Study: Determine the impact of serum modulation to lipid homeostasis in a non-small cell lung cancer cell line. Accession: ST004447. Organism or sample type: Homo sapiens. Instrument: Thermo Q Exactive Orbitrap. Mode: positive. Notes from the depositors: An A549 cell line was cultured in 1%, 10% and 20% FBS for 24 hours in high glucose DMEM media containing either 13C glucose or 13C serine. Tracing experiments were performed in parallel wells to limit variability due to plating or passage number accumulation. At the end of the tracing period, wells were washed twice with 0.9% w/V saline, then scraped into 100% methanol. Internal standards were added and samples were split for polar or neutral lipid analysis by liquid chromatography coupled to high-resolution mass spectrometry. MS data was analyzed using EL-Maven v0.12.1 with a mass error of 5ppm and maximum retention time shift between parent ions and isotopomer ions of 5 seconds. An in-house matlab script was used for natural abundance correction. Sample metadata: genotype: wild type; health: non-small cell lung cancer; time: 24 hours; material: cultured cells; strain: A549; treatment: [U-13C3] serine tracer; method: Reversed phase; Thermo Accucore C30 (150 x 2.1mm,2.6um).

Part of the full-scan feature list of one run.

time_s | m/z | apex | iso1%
1242 | 648.629 | 3.4e6 | 53
1242 | 670.611 | 9.4e5 | 46
1243 | 1128.318 | 1.2e7 | 112
1248 | 834.680 | 7.3e5 | 62
1248 | 814.706 | 3.3e6 | -
1248 | 812.699 | 2.7e6 | 49
1248 | 836.687 | 1.1e6 | -
1248 | 622.614 | 8.4e5 | 49
1251 | 841.716 | 1.8e6 | 44
1254 | 802.669 | 1.3e6 | 46
1255 | 870.696 | 5.9e6 | 48
1255 | 844.680 | 4.3e6 | 50
1255 | 896.711 | 8.8e5 | -
1256 | 815.701 | 2.9e7 | -
1256 | 817.707 | 2.0e7 | 42
1256 | 837.682 | 2.5e6 | 56
1256 | 652.651 | 1.4e6 | 37
1256 | 648.629 | 1.5e6 | 47
1258 | 816.704 | 1.7e7 | -
1258 | 1202.336 | 1.1e7 | 119
1271 | 1276.356 | 8.1e6 | 124
1272 | 536.577 | 1.7e6 | 34
1274 | 819.723 | 2.2e6 | 39
1278 | 565.605 | 2.7e6 | 34
1278 | 607.566 | 6.9e5 | 39
1278 | 642.604 | 3.1e6 | 41
1278 | 647.559 | 1.2e6 | 36
1279 | 668.619 | 9.4e5 | 43
1279 | 583.566 | 5.5e6 | 40
1279 | 605.548 | 3.8e6 | 38
1279 | 600.593 | 3.0e6 | 38
1279 | 565.557 | 1.7e6 | 31
1279 | 313.274 | 1.2e6 | 18
1283 | 1351.375 | 7.9e6 | 114
1283 | 1350.374 | 5.8e6 | -
1287 | 652.652 | 1.0e7 | 39
1287 | 650.645 | 6.5e6 | 65
1287 | 634.641 | 3.8e6 | 34
1287 | 674.633 | 3.3e6 | 36
1287 | 632.634 | 2.5e6 | 59
1287 | 672.627 | 2.1e6 | 62
1292 | 732.617 | 8.6e5 | 44
1293 | 699.596 | 2.6e7 | 48
1293 | 721.578 | 5.0e6 | 45
1294 | 744.653 | 1.5e6 | 44
1300 | 676.649 | 7.7e5 | 43
1300 | 652.661 | 6.9e5 | -
1300 | 654.667 | 4.4e6 | 36
1300 | 898.727 | 2.0e6 | 51
1300 | 653.664 | 9.0e5 | -
1310 | 873.714 | 1.2e6 | 27
1310 | 696.650 | 8.4e5 | 48
1310 | 584.561 | 1.5e6 | 33
1312 | 872.712 | 2.9e6 | -
1312 | 846.695 | 8.2e5 | 48
1312 | 722.666 | 7.3e5 | 45
1318 | 882.734 | 2.3e6 | 61
1330 | 731.692 | 8.9e6 | 49
1330 | 736.647 | 1.2e6 | 46
1330 | 757.708 | 1.7e7 | 52
1330 | 762.662 | 2.7e6 | 46
1330 | 785.738 | 9.4e5 | 56
1330 | 512.472 | 9.0e5 | 30
1331 | 866.723 | 1.1e6 | 61
1332 | 892.738 | 7.4e5 | 65
1347 | 724.681 | 8.3e5 | 48
1349 | 994.786 | 2.0e6 | 69
1349 | 766.691 | 9.8e5 | -
1350 | 968.770 | 2.4e6 | 62
1350 | 792.707 | 1.2e6 | 50
1353 | 740.676 | 1.1e6 | 46
1354 | 612.592 | 7.7e5 | 38
1357 | 698.665 | 1.1e6 | 40
1363 | 996.801 | 1.0e6 | 78
1364 | 970.785 | 1.4e6 | 66
1365 | 900.742 | 1.9e6 | 57
1365 | 540.503 | 9.6e5 | 35
1366 | 785.739 | 2.4e7 | 51
1366 | 790.694 | 3.4e6 | 48
1366 | 813.770 | 1.1e6 | 55
1366 | 784.733 | 7.5e5 | -
1367 | 920.770 | 7.3e6 | 61
1368 | 894.755 | 1.1e7 | 62
1368 | 880.718 | 8.4e6 | 67
1368 | 874.726 | 1.1e6 | -
1368 | 885.673 | 9.8e5 | 66
1369 | 899.709 | 1.2e6 | 60
1369 | 868.739 | 4.3e6 | 57
1372 | 1022.816 | 8.1e5 | 68
1373 | 996.801 | 1.3e6 | 66
1373 | 946.786 | 1.1e6 | 65
1376 | 796.739 | 7.0e5 | 51
1383 | 896.770 | 2.1e6 | -
1384 | 870.755 | 1.1e6 | 59
1387 | 908.770 | 8.4e5 | 65
1387 | 820.739 | 1.0e7 | 53
1387 | 846.755 | 4.5e6 | 54
1388 | 794.723 | 8.9e6 | 49
1388 | 825.694 | 1.2e6 | 49
1388 | 799.678 | 1.1e6 | 53
1389 | 822.746 | 1.3e6 | 19
1389 | 998.816 | 8.9e5 | 69
1391 | 768.708 | 3.7e6 | 44
1391 | 972.801 | 7.4e5 | 70
1392 | 922.786 | 3.1e6 | 58
1394 | 897.773 | 1.2e6 | -
1399 | 752.712 | 8.7e5 | 45
1401 | 726.697 | 1.2e6 | 46
1405 | 948.801 | 1.6e7 | 66
1405 | 953.755 | 1.6e6 | 66
1407 | 927.740 | 3.0e6 | 63
1408 | 922.785 | 3.1e7 | 66
1408 | 834.754 | 1.5e6 | 54
1408 | 943.713 | 8.2e5 | 68
1408 | 808.738 | 1.1e6 | 57
1408 | 700.626 | 9.4e5 | 44
1408 | 954.789 | 8.0e5 | 66
1409 | 860.769 | 6.8e5 | -
1409 | 813.770 | 2.7e7 | 55
1409 | 841.800 | 1.0e6 | 54
1409 | 812.763 | 9.4e5 | -
1409 | 540.503 | 9.1e5 | 35
1410 | 896.770 | 1.4e7 | 62
1410 | 818.725 | 3.3e6 | 52
1410 | 872.770 | 1.6e6 | 59
1410 | 901.724 | 1.3e6 | 67
1410 | 834.699 | 6.9e5 | 53
1410 | 782.722 | 8.2e5 | 50
1410 | 974.816 | 8.1e5 | 68
1422 | 929.755 | 7.6e5 | 64
1423 | 924.802 | 7.3e6 | 61
1425 | 898.786 | 4.0e6 | 61
1425 | 879.740 | 1.8e6 | 55
1426 | 874.785 | 1.6e7 | 61
1427 | 853.724 | 4.4e6 | 55
1427 | 869.698 | 9.8e5 | 49
1428 | 848.769 | 3.8e7 | 59
1428 | 936.800 | 7.7e5 | 66
1430 | 976.832 | 3.1e6 | 66
1430 | 549.487 | 1.1e6 | 34
1430 | 843.683 | 7.3e5 | 59
1430 | 827.709 | 3.9e6 | 52
1431 | 822.754 | 3.4e7 | 57
1431 | 955.771 | 7.0e5 | 72
1432 | 950.816 | 8.7e6 | 64
1432 | 801.693 | 1.5e6 | 52
1432 | 796.738 | 1.3e7 | 52
1432 | 900.801 | 3.6e6 | 61
1435 | 924.801 | 6.3e6 | 62
1443 | 898.787 | 1.8e6 | 56
1444 | 893.833 | 1.3e7 | 60
1446 | 888.801 | 1.6e6 | 62
1448 | 862.785 | 4.7e6 | 55
1449 | 841.801 | 3.0e7 | 57
1449 | 846.756 | 3.5e6 | 50
1449 | 862.730 | 7.7e5 | 52
1450 | 950.817 | 1.1e7 | 66
1450 | 919.848 | 9.4e6 | 59
1450 | 840.795 | 9.1e5 | -
1450 | 955.771 | 8.5e5 | 72
1452 | 836.770 | 3.4e6 | 53
1453 | 924.801 | 9.2e6 | 64
1453 | 929.755 | 7.5e5 | 60
1454 | 810.754 | 1.6e6 | 51
1455 | 867.817 | 2.1e7 | 59
1456 | 872.772 | 2.6e6 | 54
1467 | 907.772 | 2.8e6 | 60
1468 | 902.816 | 2.7e7 | 66
1468 | 953.835 | 2.1e6 | 38
1469 | 926.816 | 3.1e6 | 61
1470 | 881.755 | 7.7e6 | 61
1470 | 900.800 | 1.6e6 | 61
1470 | 603.534 | 1.1e6 | 43
1470 | 876.801 | 9.2e7 | 62
1470 | 568.296 | 8.1e7 | 29
1470 | 897.729 | 1.6e6 | 64
1470 | 1004.863 | 8.7e5 | 70
1471 | 578.521 | 1.1e6 | -
1473 | 850.785 | 9.5e7 | 59
1473 | 855.740 | 7.9e6 | 54
1473 | 577.518 | 3.0e6 | -
1473 | 908.805 | 2.9e6 | 64
1474 | 928.831 | 2.8e6 | 63
1474 | 871.714 | 1.6e6 | 58
1474 | 558.421 | 7.2e5 | -
1476 | 978.847 | 2.4e6 | 78
1476 | 551.503 | 1.7e6 | 36
1477 | 824.770 | 3.4e7 | 58
1477 | 882.790 | 3.7e6 | 64
1477 | 829.725 | 3.2e6 | 54
1477 | 845.699 | 7.3e5 | 43
1487 | 838.786 | 7.3e5 | 58
1488 | 916.833 | 8.7e5 | -
1492 | 947.881 | 3.1e6 | 58
1492 | 910.823 | 7.3e5 | 63
1492 | 890.818 | 3.3e6 | 55
1495 | 370.355 | 1.0e6 | 15
1495 | 884.807 | 7.5e5 | 62
1496 | 714.619 | 1.7e7 | 55
1497 | 369.351 | 3.6e6 | -
1497 | 864.802 | 3.2e6 | 53
1497 | 719.574 | 2.5e6 | 48
1497 | 954.848 | 1.3e6 | 66
1499 | 834.791 | 7.5e5 | 52
1501 | 838.786 | 1.2e6 | 54
1501 | 952.833 | 7.6e5 | -
1504 | 808.776 | 1.0e6 | -
1506 | 980.864 | 7.7e5 | 68
1510 | 930.849 | 7.3e6 | 59
1512 | 1006.879 | 6.9e5 | 70
1515 | 904.833 | 3.2e7 | 64
1515 | 909.788 | 3.1e6 | 60
1517 | 925.761 | 7.5e5 | 60
1520 | 899.746 | 1.1e6 | 61
1520 | 878.817 | 5.0e7 | 60
1520 | 883.772 | 5.1e6 | 60
1520 | 690.618 | 4.8e6 | 46
1520 | 369.351 | 1.6e6 | 25
1525 | 852.802 | 2.4e7 | 60
1525 | 857.757 | 2.8e6 | 50
1525 | 716.633 | 1.5e6 | 51
1526 | 910.822 | 1.7e6 | 69
1534 | 742.650 | 2.3e6 | 46
1539 | 918.849 | 8.9e5 | 55
1543 | 862.823 | 2.3e6 | 53
1544 | 892.833 | 1.5e6 | 63
1547 | 647.647 | 2.7e6 | 41
1549 | 836.807 | 4.3e6 | 50
1550 | 640.603 | 2.4e6 | 41
1554 | 369.351 | 2.3e6 | 30
1556 | 810.791 | 2.3e6 | 45
1556 | 666.618 | 3.9e6 | 47
1557 | 958.880 | 1.8e6 | 61
1557 | 699.678 | 6.4e6 | 48
1558 | 376.395 | 1.8e6 | 28
1558 | 704.633 | 8.0e5 | 47
1560 | 692.633 | 6.9e5 | 52
1561 | 932.865 | 6.0e6 | -
1563 | 933.868 | 3.5e6 | 29
1564 | 725.693 | 3.5e6 | 45
1568 | 906.849 | 1.1e7 | 63
1568 | 911.804 | 1.1e6 | 64
1574 | 880.834 | 8.7e6 | 58
1574 | 885.788 | 8.9e5 | 59
1585 | 770.681 | 2.0e6 | 50
1600 | 864.839 | 1.5e6 | 59
1606 | 675.678 | 3.3e6 | 44
1606 | 376.395 | 1.7e6 | 27
1607 | 986.911 | 1.8e6 | 68
1607 | 838.822 | 1.6e6 | 60
1607 | 1326.277 | 9.3e5 | 106
1609 | 668.634 | 1.1e7 | 51
1609 | 369.351 | 5.7e6 | 28
1609 | 1319.234 | 1.9e6 | 102
1609 | 673.589 | 1.4e6 | 45
1610 | 960.896 | 4.1e6 | 61
1619 | 934.880 | 2.5e6 | 59
1623 | 642.618 | 2.3e6 | 42
1623 | 1267.202 | 8.2e5 | 98
1626 | 908.864 | 2.2e6 | 56
1655 | 1014.942 | 1.4e6 | 69
1660 | 988.927 | 3.9e6 | 65
1669 | 696.665 | 7.1e5 | 48
1675 | 962.911 | 3.0e6 | 63
1682 | 936.896 | 1.5e6 | 66
1699 | 379.238 | 7.2e5 | -
1703 | 392.191 | 5.6e6 | -
1703 | 640.317 | 5.5e6 | -
1703 | 338.341 | 2.9e6 | -
1703 | 586.270 | 7.8e5 | -
1722 | 1016.957 | 1.3e6 | 64
1728 | 990.943 | 3.6e6 | 64
1736 | 964.927 | 2.2e6 | 60
1753 | 223.063 | 9.5e5 | -
1766 | 341.108 | 1.1e6 | -
1766 | 554.176 | 7.3e5 | -
1779 | 1018.973 | 9.9e5 | 67
1790 | 992.957 | 7.1e5 | 66
1857 | 371.101 | 1.1e6 | -
1888 | 570.301 | 4.8e6 | -
1905 | 320.170 | 1.3e7 | 15
1905 | 641.320 | 1.4e6 | -
1905 | 393.194 | 1.0e6 | -
1905 | 622.306 | 7.7e5 | -
1906 | 514.286 | 2.6e6 | -
1946 | 500.379 | 7.0e5 | -
1975 | 524.270 | 9.5e5 | -
2057 | 239.106 | 8.7e6 | -
2063 | 283.070 | 2.4e6 | -
2066 | 240.109 | 7.1e5 | -
2066 | 261.088 | 2.2e6 | -
2066 | 255.100 | 1.2e6 | -
2068 | 365.105 | 8.1e5 | -
2087 | 573.251 | 6.1e6 | 26
2087 | 325.125 | 4.2e6 | 15
2087 | 589.225 | 2.0e6 | 25
2087 | 397.146 | 1.5e6 | -
2122 | 220.191 | 8.1e5 | 12
2137 | 220.040 | 1.7e6 | -
